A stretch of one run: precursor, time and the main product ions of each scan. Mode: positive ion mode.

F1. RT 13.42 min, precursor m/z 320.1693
ms2 = [(100.0477, 999), (100.0796, 180), (143.0304, 161), (169.0016, 163), (175.8454, 295), (202.9092, 172), (214.8622, 743), (216.8648, 163), (220.9156, 709), (256.8332, 242)]

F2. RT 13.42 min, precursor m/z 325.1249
ms2 = [(101.0599, 164), (119.0348, 270), (128.8715, 266), (152.9021, 329), (170.0482, 446), (200.9149, 251), (202.9066, 468), (208.1124, 149), (214.8524, 999), (228.1029, 132)]

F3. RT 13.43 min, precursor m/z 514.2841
ms2 = [(100.0445, 999), (100.0725, 206), (136.0659, 112), (256.8267, 119), (284.0904, 261), (313.0483, 249), (327.0042, 118), (330.1251, 87), (355.1261, 104), (357.2013, 104)]

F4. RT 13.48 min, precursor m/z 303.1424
ms2 = [(101.0235, 999), (118.9251, 211), (128.9419, 172), (140.9088, 271), (140.9922, 189), (160.8992, 352), (161.0600, 121), (198.8391, 313), (206.8107, 305), (239.0697, 135)]

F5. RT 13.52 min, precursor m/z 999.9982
ms2 = [(146.1580, 50), (252.0146, 31), (299.3332, 999), (405.6555, 23), (451.2260, 61), (770.2621, 23), (840.8617, 126), (865.8222, 24), (936.7002, 144), (936.7852, 27)]

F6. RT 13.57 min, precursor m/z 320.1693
ms2 = [(100.0498, 424), (125.0589, 752), (135.0892, 499), (140.9187, 337), (159.0951, 180), (184.9044, 244), (202.9049, 999), (240.8481, 307), (266.8622, 213), (310.7881, 215)]

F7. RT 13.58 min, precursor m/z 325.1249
ms2 = [(120.8809, 266), (130.9799, 646), (144.9017, 290), (147.9749, 627), (187.8671, 642), (194.8810, 999), (204.9024, 476), (218.9281, 930), (220.9209, 784), (258.0634, 699)]

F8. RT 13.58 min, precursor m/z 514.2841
ms2 = [(100.0430, 394), (101.0550, 225), (117.0521, 193), (123.0611, 999), (155.0677, 167), (159.0857, 216), (276.8117, 176), (282.2710, 173), (354.7654, 370), (369.8017, 345)]

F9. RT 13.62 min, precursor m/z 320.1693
ms2 = [(100.0459, 999), (108.0791, 79), (122.9553, 82), (127.8679, 126), (152.9141, 117), (172.8674, 162), (186.9117, 80), (202.9071, 453), (253.0825, 92), (256.8249, 80)]

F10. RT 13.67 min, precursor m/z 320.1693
ms2 = [(100.0485, 999), (128.9980, 212), (159.0567, 158), (172.9362, 219), (186.9080, 140), (197.8558, 463), (200.9130, 233), (202.9067, 385), (214.8529, 193), (224.8728, 246)]

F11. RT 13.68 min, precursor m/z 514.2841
ms2 = [(100.0472, 658), (117.0508, 363), (118.0601, 133), (132.0467, 140), (140.0190, 999), (144.9300, 171), (183.1452, 548), (198.9243, 321), (215.1183, 203), (232.8820, 170)]

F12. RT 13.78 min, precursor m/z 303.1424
ms2 = [(100.0514, 627), (105.0334, 316), (118.9193, 365), (120.0346, 999), (129.0678, 385), (137.0960, 633), (138.9753, 689), (157.0233, 425), (202.0272, 329), (217.0500, 421)]

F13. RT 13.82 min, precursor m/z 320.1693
ms2 = [(100.0480, 999), (103.0478, 346), (129.8720, 172), (136.9283, 155), (142.9208, 193), (151.8846, 464), (160.9084, 240), (201.0574, 218), (218.8669, 458), (232.8624, 241)]

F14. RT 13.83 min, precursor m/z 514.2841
ms2 = [(100.0450, 721), (117.0559, 999), (133.8712, 131), (162.1484, 92), (255.0655, 186), (263.8507, 365), (305.7925, 119), (359.8214, 338), (385.8518, 126), (505.0512, 77)]

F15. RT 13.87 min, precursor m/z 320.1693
ms2 = [(100.0481, 999), (140.9069, 356), (143.0007, 355), (152.8987, 257), (154.8971, 302), (184.8893, 297), (185.1003, 444), (202.9057, 868), (225.0121, 539), (231.8570, 356)]

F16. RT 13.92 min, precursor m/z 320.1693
ms2 = [(100.0443, 999), (125.0611, 223), (153.0496, 114), (163.1174, 220), (183.9061, 155), (188.9125, 172), (202.9072, 380), (203.0726, 230), (204.9258, 148), (214.8439, 110)]

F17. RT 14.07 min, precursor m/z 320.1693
ms2 = [(100.0494, 999), (101.0520, 476), (125.0547, 505), (127.0519, 314), (128.9408, 328), (138.9383, 324), (144.9200, 543), (182.9000, 405), (184.8952, 340), (231.8542, 292)]

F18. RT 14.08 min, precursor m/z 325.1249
ms2 = [(102.9768, 627), (129.0559, 666), (150.9020, 657), (191.0151, 598), (196.0573, 570), (209.0647, 579), (223.0750, 699), (224.0271, 530), (249.0786, 856), (291.8146, 999)]

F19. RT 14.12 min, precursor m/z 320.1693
ms2 = [(100.0468, 999), (114.0743, 109), (122.9301, 114), (130.9070, 208), (148.8368, 106), (159.8929, 158), (192.8659, 194), (202.9074, 242), (220.9160, 106), (256.8216, 169)]

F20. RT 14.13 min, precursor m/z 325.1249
ms2 = [(102.0434, 432), (133.0503, 472), (170.0808, 452), (182.0495, 628), (203.0778, 657), (209.0614, 559), (222.0640, 999), (249.0709, 840), (250.0887, 741), (291.1127, 509)]

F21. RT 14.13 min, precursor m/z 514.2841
ms2 = [(100.0448, 999), (102.0909, 138), (117.0558, 367), (171.1344, 89), (191.0897, 178), (194.9911, 146), (209.0846, 204), (220.8557, 92), (300.8113, 94), (347.7439, 121)]

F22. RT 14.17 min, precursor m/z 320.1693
ms2 = [(100.0442, 999), (100.1129, 56), (121.9542, 264), (125.0638, 200), (140.9631, 51), (152.8914, 49), (182.9089, 50), (202.9082, 101), (217.0780, 59), (256.7928, 76)]

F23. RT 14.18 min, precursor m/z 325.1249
ms2 = [(168.9108, 347), (176.0614, 543), (180.0585, 342), (196.0707, 526), (202.9058, 530), (223.0756, 999), (243.0785, 362), (249.0738, 430), (285.0537, 343), (292.8787, 344)]

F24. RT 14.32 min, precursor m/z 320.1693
ms2 = [(100.0477, 999), (121.0262, 75), (134.8888, 72), (136.9268, 154), (152.9245, 70), (156.8951, 94), (186.9126, 96), (202.9118, 452), (214.8577, 177), (215.8640, 84)]

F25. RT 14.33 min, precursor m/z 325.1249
ms2 = [(116.9050, 346), (136.9056, 554), (145.1021, 330), (166.0748, 527), (183.0573, 485), (188.8988, 355), (202.9105, 999), (220.9186, 291), (253.1310, 256), (271.0547, 516)]

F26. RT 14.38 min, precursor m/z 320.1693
ms2 = [(100.0497, 999), (101.0486, 110), (125.0585, 148), (150.9062, 40), (152.9045, 87), (163.9246, 180), (172.8646, 45), (202.9061, 239), (218.0267, 102), (234.0549, 38)]

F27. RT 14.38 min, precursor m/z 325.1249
ms2 = [(124.9401, 999), (160.9588, 515), (184.9093, 521), (195.0139, 547), (202.9063, 665), (209.0595, 635), (212.8757, 641), (219.0056, 882), (220.9255, 797), (223.0726, 470)]

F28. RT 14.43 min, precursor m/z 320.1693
ms2 = [(100.0457, 999), (125.0599, 157), (148.9068, 101), (152.9096, 301), (158.9031, 121), (159.9021, 217), (171.0653, 113), (184.8958, 108), (186.9003, 132), (202.9071, 155)]

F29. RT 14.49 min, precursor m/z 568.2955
ms2 = [(100.0450, 999), (109.0570, 251), (171.0618, 446), (203.0395, 149), (267.0450, 592), (271.6957, 159), (290.8416, 167), (301.0725, 333), (316.7872, 365), (399.9694, 159)]

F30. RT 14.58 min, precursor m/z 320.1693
ms2 = [(100.0456, 545), (101.0451, 281), (120.9546, 171), (164.8242, 262), (184.9069, 348), (186.1177, 336), (200.9133, 254), (202.9081, 999), (220.9136, 195), (244.8720, 248)]

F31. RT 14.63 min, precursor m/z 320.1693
ms2 = [(100.0462, 999), (101.0182, 172), (101.0496, 217), (105.0304, 151), (120.9545, 316), (125.0673, 138), (182.9061, 306), (202.9095, 746), (214.8569, 144), (231.8551, 295)]

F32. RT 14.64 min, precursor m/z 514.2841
ms2 = [(100.0455, 766), (117.0525, 999), (127.9032, 117), (133.0945, 140), (136.0497, 599), (147.1832, 260), (171.0687, 110), (193.0946, 223), (198.0652, 226), (394.8384, 570)]

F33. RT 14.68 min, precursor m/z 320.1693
ms2 = [(100.0471, 999), (101.0540, 432), (119.0520, 556), (121.0807, 83), (126.0622, 259), (183.9091, 77), (202.9057, 148), (216.8593, 135), (256.8237, 131), (263.9732, 77)]

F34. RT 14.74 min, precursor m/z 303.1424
ms2 = [(101.9486, 436), (120.9549, 226), (126.0619, 999), (142.0656, 316), (143.0160, 384), (158.0369, 310), (178.9420, 234), (202.0287, 348), (217.0440, 703), (240.8451, 216)]

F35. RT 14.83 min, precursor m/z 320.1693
ms2 = [(100.0455, 999), (112.8978, 150), (125.0574, 70), (132.8800, 75), (161.8937, 57), (164.9024, 109), (198.9260, 49), (220.9201, 96), (225.0586, 74), (256.8316, 83)]

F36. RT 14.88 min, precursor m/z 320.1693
ms2 = [(100.0465, 999), (101.0483, 226), (118.9148, 167), (156.0330, 64), (160.9053, 115), (171.0683, 83), (178.9000, 67), (201.9159, 71), (202.8956, 295), (216.2014, 161)]

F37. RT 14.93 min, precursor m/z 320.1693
ms2 = [(100.0454, 999), (101.0454, 134), (125.0638, 90), (140.9148, 68), (142.8802, 84), (198.8906, 83), (202.9079, 429), (214.8032, 126), (214.8520, 107), (215.8622, 57)]

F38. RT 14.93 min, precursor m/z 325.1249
ms2 = [(118.9441, 786), (127.0286, 259), (163.8768, 297), (178.8840, 527), (185.2098, 192), (202.9057, 999), (204.9226, 461), (208.0419, 137), (208.9072, 477), (209.0939, 347)]

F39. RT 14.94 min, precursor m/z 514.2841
ms2 = [(100.0453, 182), (147.1202, 118), (162.0833, 124), (197.0807, 160), (314.1752, 226), (386.7897, 147), (434.7618, 95), (451.8451, 999), (451.9965, 181), (452.0897, 274)]

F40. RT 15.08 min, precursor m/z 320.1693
ms2 = [(100.0473, 999), (100.1086, 58), (101.0837, 56), (128.0759, 63), (153.9218, 90), (200.9220, 90), (202.9098, 230), (208.9407, 75), (212.8671, 86), (269.9433, 74)]

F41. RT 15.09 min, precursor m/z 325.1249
ms2 = [(123.0480, 440), (155.8895, 419), (158.9164, 241), (171.8536, 271), (176.8858, 242), (188.9001, 358), (196.8788, 328), (202.9067, 999), (246.8616, 306), (248.8883, 295)]

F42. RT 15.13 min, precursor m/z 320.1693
ms2 = [(100.0465, 999), (101.0466, 201), (103.9553, 93), (147.8988, 101), (153.0072, 94), (158.9039, 82), (159.8967, 144), (185.0979, 117), (220.9184, 103), (274.8369, 134)]

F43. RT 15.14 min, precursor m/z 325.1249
ms2 = [(128.9592, 999), (136.9288, 233), (163.0675, 261), (184.8903, 451), (202.9027, 152), (220.9059, 339), (227.0205, 164), (262.8624, 193), (276.8235, 186), (278.7910, 207)]

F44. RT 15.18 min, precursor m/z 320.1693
ms2 = [(100.0470, 999), (113.0358, 291), (123.0557, 75), (133.8725, 124), (176.0756, 107), (184.8967, 222), (201.1397, 75), (202.9015, 373), (214.8506, 123), (228.8696, 186)]

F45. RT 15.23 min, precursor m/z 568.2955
ms2 = [(125.0553, 999), (148.1139, 287), (171.0625, 156), (227.0971, 127), (293.0339, 183), (302.0801, 203), (330.8083, 154), (349.0907, 201), (407.7190, 293), (422.7129, 238)]

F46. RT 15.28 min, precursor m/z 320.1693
ms2 = [(100.0481, 404), (125.0603, 268), (128.8763, 223), (129.0052, 200), (140.9572, 330), (148.8349, 187), (180.8955, 374), (202.9083, 999), (216.8733, 207), (226.8944, 319)]

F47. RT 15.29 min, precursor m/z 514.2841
ms2 = [(100.0481, 999), (101.0464, 210), (117.0509, 646), (123.0748, 312), (124.9522, 480), (160.9857, 260), (202.8104, 390), (216.8882, 210), (232.8672, 308), (336.8637, 335)]

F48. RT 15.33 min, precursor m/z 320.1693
ms2 = [(100.0454, 999), (101.0508, 355), (106.0052, 222), (140.9167, 133), (150.8301, 133), (165.0646, 521), (194.9169, 174), (198.9261, 169), (202.9053, 409), (206.8112, 165)]

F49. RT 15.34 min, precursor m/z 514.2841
ms2 = [(100.0440, 999), (117.0550, 195), (143.0827, 269), (161.0823, 106), (197.0900, 516), (270.8742, 93), (329.8362, 162), (336.8024, 277), (381.7605, 142), (399.1238, 274)]

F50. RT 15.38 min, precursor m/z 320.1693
ms2 = [(100.0461, 999), (101.0430, 199), (114.9451, 418), (120.9470, 250), (125.0519, 229), (142.9200, 387), (202.9044, 385), (218.8904, 330), (220.9165, 372), (298.7787, 311)]

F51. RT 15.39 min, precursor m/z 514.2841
ms2 = [(100.0476, 999), (101.0448, 173), (117.0474, 314), (185.1173, 123), (220.8044, 92), (288.8826, 124), (310.7774, 127), (347.2098, 104), (411.8556, 135), (415.7317, 249)]

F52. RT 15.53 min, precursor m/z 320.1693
ms2 = [(100.0466, 999), (121.0170, 417), (152.9070, 216), (171.0639, 424), (192.9358, 222), (200.9271, 227), (202.9090, 301), (213.8664, 202), (220.9101, 302), (229.8976, 200)]

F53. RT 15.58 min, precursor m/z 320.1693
ms2 = [(100.0470, 999), (101.0484, 158), (125.0612, 177), (137.0581, 217), (157.8954, 208), (177.1387, 134), (184.8895, 311), (202.9050, 278), (214.8600, 145), (242.8812, 156)]

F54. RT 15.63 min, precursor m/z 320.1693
ms2 = [(112.8968, 164), (114.0387, 201), (133.1041, 249), (136.9181, 293), (172.8623, 427), (177.8699, 387), (186.8979, 335), (202.9047, 999), (252.1308, 219), (302.7657, 183)]

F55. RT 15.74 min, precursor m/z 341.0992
ms2 = [(105.0277, 218), (112.1082, 483), (136.9293, 175), (180.8848, 427), (184.9103, 999), (202.9071, 701), (220.9201, 481), (236.8671, 337), (277.8449, 337), (301.1279, 185)]

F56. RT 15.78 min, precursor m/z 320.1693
ms2 = [(100.0495, 999), (101.0468, 114), (104.0486, 93), (105.0703, 60), (108.0400, 211), (156.8846, 114), (156.9088, 82), (162.9722, 131), (215.8580, 97), (303.7863, 114)]

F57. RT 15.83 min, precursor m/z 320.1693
ms2 = [(100.0479, 999), (111.0405, 201), (125.0608, 187), (132.8760, 135), (172.9033, 298), (201.8870, 230), (202.9084, 215), (205.0945, 421), (256.8215, 231), (276.8368, 383)]

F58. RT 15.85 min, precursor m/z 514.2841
ms2 = [(100.0466, 999), (132.0724, 211), (150.0570, 711), (201.0636, 157), (208.8568, 180), (259.1024, 450), (264.1032, 392), (307.8000, 264), (361.0306, 797), (363.7881, 227)]

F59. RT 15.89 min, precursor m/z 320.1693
ms2 = [(100.0473, 999), (101.0442, 169), (105.0185, 148), (111.8906, 74), (121.0419, 124), (128.9916, 205), (134.8882, 241), (152.8973, 141), (158.9313, 140), (198.8496, 131)]

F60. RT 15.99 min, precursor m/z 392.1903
ms2 = [(101.0494, 281), (106.0338, 510), (162.0893, 290), (214.0622, 418), (214.8526, 305), (255.8349, 514), (262.8786, 627), (276.8669, 999), (286.7777, 283), (292.8618, 345)]

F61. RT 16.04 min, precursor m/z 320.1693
ms2 = [(100.0461, 999), (101.0426, 270), (125.0628, 404), (144.0702, 275), (162.0721, 69), (184.9010, 145), (197.8372, 97), (202.9124, 99), (215.8884, 88), (221.9369, 159)]

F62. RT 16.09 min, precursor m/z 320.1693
ms2 = [(100.0478, 999), (119.0386, 342), (124.0714, 402), (152.8969, 322), (164.8806, 503), (174.8641, 434), (197.8507, 405), (199.1285, 195), (214.8501, 552), (296.7647, 150)]

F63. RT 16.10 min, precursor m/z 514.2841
ms2 = [(100.0475, 999), (101.0493, 329), (103.0384, 561), (132.8959, 169), (195.9083, 60), (291.8127, 341), (313.0345, 156), (316.8023, 322), (328.3356, 92), (378.8237, 69)]

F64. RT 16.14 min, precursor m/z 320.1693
ms2 = [(100.0479, 999), (100.9293, 172), (114.9390, 415), (128.8883, 195), (149.0578, 246), (160.9063, 217), (172.0464, 180), (220.9131, 193), (244.8728, 225), (249.0946, 180)]

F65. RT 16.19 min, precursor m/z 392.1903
ms2 = [(100.0415, 725), (136.0561, 651), (156.9150, 999), (158.0576, 604), (176.8545, 544), (215.0726, 827), (234.0651, 636), (282.8739, 662), (286.8002, 731), (315.0656, 453)]

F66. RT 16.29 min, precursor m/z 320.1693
ms2 = [(100.0468, 999), (100.1081, 175), (101.0477, 102), (125.0658, 117), (155.8835, 139), (186.9098, 69), (188.9030, 90), (202.9089, 212), (214.8633, 97), (220.9194, 141)]

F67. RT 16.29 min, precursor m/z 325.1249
ms2 = [(107.0511, 238), (110.0325, 259), (140.9516, 405), (149.8944, 472), (152.8982, 282), (194.0935, 219), (197.1214, 408), (211.8767, 228), (220.9109, 999), (222.9135, 314)]

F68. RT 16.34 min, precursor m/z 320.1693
ms2 = [(100.0482, 999), (100.1123, 81), (112.0492, 487), (120.9487, 139), (131.0132, 64), (159.9223, 180), (161.8381, 90), (168.0766, 116), (202.9012, 536), (234.8685, 122)]

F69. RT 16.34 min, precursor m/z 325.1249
ms2 = [(102.9929, 390), (130.9743, 354), (134.9064, 270), (144.9052, 254), (182.0523, 287), (192.9324, 240), (202.9103, 999), (204.8952, 213), (220.8750, 340), (220.9054, 228)]

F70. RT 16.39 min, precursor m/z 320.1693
ms2 = [(100.0034, 233), (100.0436, 999), (101.0498, 447), (123.0875, 530), (126.0644, 244), (132.8668, 334), (144.9247, 313), (202.8937, 768), (215.8665, 279), (258.8703, 217)]

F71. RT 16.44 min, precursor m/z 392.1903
ms2 = [(100.0451, 999), (108.0782, 258), (136.0588, 188), (138.0521, 324), (214.8654, 296), (232.8766, 373), (252.8207, 191), (274.8370, 529), (286.0429, 190), (288.8508, 367)]

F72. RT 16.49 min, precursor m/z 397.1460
ms2 = [(126.0546, 863), (136.0601, 895), (136.9262, 999), (153.9130, 600), (154.0767, 805), (189.9120, 461), (194.8808, 892), (232.8578, 391), (269.7946, 396), (320.8305, 458)]

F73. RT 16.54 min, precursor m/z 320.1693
ms2 = [(100.0480, 999), (101.0488, 166), (102.9444, 287), (109.0236, 174), (123.0544, 318), (142.9253, 229), (164.9333, 110), (190.8498, 225), (201.0301, 141), (202.9129, 158)]

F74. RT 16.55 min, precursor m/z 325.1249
ms2 = [(130.8924, 280), (136.9378, 146), (152.9006, 307), (164.8699, 191), (176.8849, 495), (178.8984, 140), (202.9048, 999), (204.9145, 141), (222.9173, 265), (232.9114, 337)]

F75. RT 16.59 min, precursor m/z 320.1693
ms2 = [(100.0435, 999), (109.0334, 174), (125.0552, 475), (130.9709, 173), (142.0721, 287), (152.0665, 463), (171.0607, 737), (202.9057, 868), (214.8548, 337), (256.8797, 159)]

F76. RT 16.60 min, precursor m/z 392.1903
ms2 = [(100.0452, 143), (119.0356, 141), (136.0546, 999), (150.9090, 136), (170.0255, 133), (216.8899, 158), (232.8697, 137), (258.8711, 148), (288.8688, 237), (292.8349, 119)]

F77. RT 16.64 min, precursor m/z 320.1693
ms2 = [(100.0475, 999), (114.8756, 215), (133.9722, 248), (136.9258, 276), (152.8961, 267), (160.8882, 165), (161.9006, 317), (172.8654, 405), (202.9084, 237), (220.9163, 258)]

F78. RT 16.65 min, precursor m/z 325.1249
ms2 = [(112.1099, 601), (140.9468, 308), (150.0703, 690), (150.8980, 282), (154.0880, 471), (154.8718, 585), (186.9123, 999), (202.9100, 770), (202.9532, 244), (209.8732, 352)]

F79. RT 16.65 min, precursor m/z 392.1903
ms2 = [(100.0462, 394), (122.0150, 178), (136.0584, 999), (152.9809, 441), (228.0179, 245), (228.8850, 202), (232.8483, 251), (276.8250, 633), (288.7702, 145), (310.8130, 252)]

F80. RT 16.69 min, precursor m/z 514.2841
ms2 = [(100.0416, 999), (120.0787, 129), (127.0746, 167), (190.9104, 141), (196.8584, 137), (198.9297, 198), (217.1069, 183), (227.0796, 94), (332.1584, 320), (387.1791, 115)]

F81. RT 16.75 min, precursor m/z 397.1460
ms2 = [(105.0627, 164), (123.0815, 230), (124.0725, 285), (136.0571, 155), (212.8674, 473), (218.0999, 511), (232.8655, 999), (296.9340, 168), (318.9796, 158), (353.9922, 384)]

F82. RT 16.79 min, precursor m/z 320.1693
ms2 = [(100.0472, 999), (100.1349, 71), (101.0493, 69), (119.0748, 80), (145.0973, 49), (198.1237, 99), (198.9217, 53), (202.9093, 151), (221.8117, 122), (269.8354, 176)]

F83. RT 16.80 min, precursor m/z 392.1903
ms2 = [(100.0434, 999), (128.9077, 193), (136.0615, 397), (136.9300, 385), (152.9072, 207), (160.9170, 266), (198.8841, 382), (219.8641, 191), (228.8522, 199), (232.8637, 250)]

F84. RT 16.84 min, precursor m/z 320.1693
ms2 = [(100.0504, 999), (120.0816, 211), (123.0420, 302), (148.9068, 334), (149.0679, 386), (184.9174, 207), (191.1936, 562), (203.1033, 196), (214.8686, 295), (215.8668, 367)]

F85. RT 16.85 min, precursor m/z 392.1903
ms2 = [(100.0472, 999), (101.0484, 206), (109.0244, 403), (215.8608, 227), (232.8633, 313), (258.8677, 411), (272.8944, 304), (278.8131, 230), (302.8291, 176), (313.0552, 264)]

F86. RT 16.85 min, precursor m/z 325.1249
ms2 = [(109.0449, 999), (116.0455, 165), (125.0255, 109), (146.0545, 106), (149.0878, 107), (180.9792, 143), (204.9041, 216), (218.0569, 156), (220.0670, 148), (221.0625, 116)]

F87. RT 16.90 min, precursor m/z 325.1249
ms2 = [(109.0431, 999), (110.0450, 178), (176.8999, 156), (202.9092, 203), (208.0545, 230), (220.0691, 162), (220.9174, 195), (234.0685, 140), (246.0678, 295), (247.0745, 342)]

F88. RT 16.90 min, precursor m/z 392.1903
ms2 = [(100.0470, 999), (102.0527, 241), (108.0392, 341), (136.0608, 395), (143.0376, 345), (172.9302, 223), (214.8679, 240), (223.8193, 462), (232.8695, 196), (234.8778, 265)]

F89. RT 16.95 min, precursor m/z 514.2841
ms2 = [(100.0475, 999), (100.8917, 53), (101.0543, 161), (117.0480, 225), (117.0862, 71), (263.1406, 134), (329.8362, 47), (344.1042, 97), (348.8087, 130), (410.8933, 45)]

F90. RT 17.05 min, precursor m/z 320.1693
ms2 = [(100.0485, 999), (112.8926, 192), (114.0676, 232), (127.9338, 197), (128.9530, 255), (152.9046, 165), (164.8969, 204), (174.9083, 148), (183.0627, 152), (202.9059, 435)]

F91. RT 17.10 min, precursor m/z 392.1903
ms2 = [(100.0458, 999), (119.0513, 82), (136.9272, 230), (190.9794, 276), (220.9199, 142), (232.8658, 269), (244.1889, 209), (254.8298, 323), (257.9868, 146), (260.8937, 151)]

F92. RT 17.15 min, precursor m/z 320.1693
ms2 = [(100.0164, 122), (100.0490, 999), (116.8776, 134), (117.0541, 192), (125.0568, 556), (126.0541, 168), (129.0723, 142), (132.0161, 113), (158.8625, 237), (232.8599, 422)]

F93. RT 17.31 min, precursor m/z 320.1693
ms2 = [(100.0468, 999), (125.0574, 454), (128.0698, 179), (156.9629, 67), (193.8350, 82), (199.0313, 68), (202.8892, 233), (224.9439, 105), (276.8206, 74), (306.0290, 83)]

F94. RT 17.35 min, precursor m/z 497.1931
ms2 = [(113.0544, 73), (141.0987, 305), (158.1979, 77), (253.1182, 128), (288.8898, 191), (334.1382, 999), (366.3811, 164), (460.1432, 116), (493.3739, 55), (494.1257, 149)]

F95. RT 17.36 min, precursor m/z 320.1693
ms2 = [(100.0441, 678), (113.0217, 169), (113.9009, 150), (125.0600, 325), (160.9869, 259), (184.8942, 416), (193.1068, 197), (202.9027, 999), (220.9186, 245), (264.8864, 303)]

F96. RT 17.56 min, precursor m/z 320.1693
ms2 = [(100.0470, 841), (102.9981, 297), (125.0555, 814), (135.1052, 633), (136.0339, 926), (140.9091, 999), (148.9555, 368), (161.8828, 253), (202.9246, 259), (242.8634, 329)]

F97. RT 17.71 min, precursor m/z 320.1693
ms2 = [(100.0463, 999), (101.0499, 159), (156.8824, 88), (160.9141, 95), (161.8899, 91), (170.9343, 87), (184.8939, 168), (202.9113, 107), (225.8357, 81), (262.8713, 201)]

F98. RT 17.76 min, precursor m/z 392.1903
ms2 = [(100.0452, 999), (121.0330, 300), (136.0560, 518), (156.8916, 179), (172.8527, 150), (216.8916, 204), (226.8582, 214), (232.8586, 148), (244.9152, 145), (304.7916, 161)]

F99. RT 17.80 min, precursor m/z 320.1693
ms2 = [(100.0475, 999), (101.0650, 100), (101.0863, 81), (140.9515, 83), (143.0830, 251), (178.9358, 108), (179.0869, 110), (184.0128, 103), (202.9078, 352), (214.8641, 84)]

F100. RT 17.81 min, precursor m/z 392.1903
ms2 = [(100.0478, 999), (101.0471, 300), (116.0055, 227), (156.8843, 188), (169.8716, 273), (208.0013, 396), (232.8687, 196), (255.8294, 357), (261.0521, 366), (368.0397, 389)]

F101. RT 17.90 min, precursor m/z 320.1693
ms2 = [(100.0462, 999), (101.0606, 221), (113.0887, 480), (125.0552, 344), (129.8711, 245), (140.9434, 370), (154.9088, 213), (160.8768, 208), (202.9133, 890), (220.9057, 286)]

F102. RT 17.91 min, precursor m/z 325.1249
ms2 = [(113.9759, 383), (123.9601, 271), (125.9762, 548), (155.8800, 286), (162.9340, 359), (163.1002, 532), (202.9095, 999), (220.9112, 323), (230.0666, 346), (232.8627, 272)]

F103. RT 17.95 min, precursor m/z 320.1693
ms2 = [(100.0449, 999), (101.0483, 176), (110.0551, 132), (118.0784, 374), (125.0707, 166), (128.9369, 178), (146.9053, 99), (182.9097, 331), (266.0683, 133), (278.7467, 142)]

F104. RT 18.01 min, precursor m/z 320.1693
ms2 = [(100.0471, 999), (101.0497, 693), (125.0630, 227), (138.9355, 258), (144.9438, 168), (152.8954, 122), (160.9023, 243), (202.9130, 202), (220.9105, 220), (242.1153, 136)]

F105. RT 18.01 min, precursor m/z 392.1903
ms2 = [(100.0473, 999), (113.9329, 218), (127.0705, 350), (130.9168, 315), (161.0728, 247), (164.8651, 321), (165.0656, 227), (172.8621, 328), (180.8872, 462), (218.9189, 403)]

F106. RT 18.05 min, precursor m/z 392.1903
ms2 = [(100.0463, 999), (101.0520, 108), (104.1370, 101), (124.0425, 135), (159.9810, 147), (160.9140, 105), (198.8745, 74), (213.0804, 101), (232.8714, 213), (291.8074, 121)]

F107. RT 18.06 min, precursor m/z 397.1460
ms2 = [(109.0754, 204), (144.9319, 131), (160.9072, 233), (194.0734, 144), (198.8736, 198), (198.9328, 245), (232.8612, 317), (298.1952, 220), (322.6794, 999), (335.9511, 181)]

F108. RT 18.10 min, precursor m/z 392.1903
ms2 = [(100.0463, 999), (130.9835, 183), (136.0620, 320), (163.1143, 106), (190.9762, 264), (198.8825, 217), (199.0300, 93), (232.8641, 240), (236.9445, 144), (287.7959, 137)]

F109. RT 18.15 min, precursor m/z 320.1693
ms2 = [(100.0490, 952), (126.0716, 303), (128.9382, 359), (129.0618, 307), (155.9291, 373), (168.9111, 219), (184.8653, 369), (202.9044, 999), (215.8664, 245), (293.0884, 435)]

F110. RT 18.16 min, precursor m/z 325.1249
ms2 = [(101.0696, 412), (104.0566, 932), (110.9228, 188), (115.0474, 205), (134.8925, 716), (158.8719, 396), (158.9048, 207), (169.8662, 989), (220.9197, 999), (222.8695, 411)]

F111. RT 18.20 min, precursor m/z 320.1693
ms2 = [(100.0473, 999), (101.0489, 406), (111.0445, 278), (123.0791, 431), (125.0565, 189), (137.9320, 320), (171.0848, 169), (202.9054, 357), (244.8876, 199), (278.0707, 261)]

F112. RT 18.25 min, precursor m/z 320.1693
ms2 = [(100.0483, 999), (122.9459, 128), (125.0561, 303), (130.8977, 179), (131.0824, 102), (131.8803, 105), (182.9124, 121), (197.8527, 109), (244.8700, 145), (252.8114, 163)]

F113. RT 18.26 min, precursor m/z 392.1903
ms2 = [(100.0453, 632), (150.0482, 757), (151.0514, 367), (159.1125, 417), (203.0737, 352), (232.8622, 726), (240.8537, 999), (283.1393, 430), (307.1373, 298), (350.0041, 331)]

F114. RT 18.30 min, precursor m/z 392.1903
ms2 = [(100.0482, 999), (109.0253, 189), (158.8970, 242), (162.9169, 150), (188.0602, 216), (197.8498, 157), (198.9400, 206), (202.9029, 244), (214.0990, 189), (225.1368, 154)]

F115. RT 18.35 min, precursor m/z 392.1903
ms2 = [(100.0461, 999), (136.9321, 168), (156.8906, 134), (189.0437, 177), (216.8961, 300), (232.8647, 268), (243.0223, 121), (262.1203, 121), (280.8853, 122), (305.7825, 115)]

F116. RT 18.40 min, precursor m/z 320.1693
ms2 = [(100.0458, 707), (101.0481, 464), (148.1023, 210), (175.0265, 276), (175.1054, 552), (180.0868, 222), (185.9603, 323), (193.1868, 243), (197.8634, 363), (202.9110, 999)]

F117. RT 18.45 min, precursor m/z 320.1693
ms2 = [(100.0483, 999), (104.0207, 212), (112.0523, 234), (142.9106, 173), (160.9056, 274), (184.8874, 98), (192.0607, 131), (197.8577, 363), (202.9143, 147), (220.9199, 314)]

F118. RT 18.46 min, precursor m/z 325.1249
ms2 = [(113.9969, 664), (123.0077, 297), (128.8722, 999), (140.0640, 287), (149.9128, 143), (155.0611, 493), (182.0859, 300), (201.0645, 122), (204.9119, 205), (222.1208, 397)]

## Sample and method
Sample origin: Homo sapiens
Mass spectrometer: 6530 QTOF
Time: 0 h
Study: sildenafil human invitro metabolites as time
Repository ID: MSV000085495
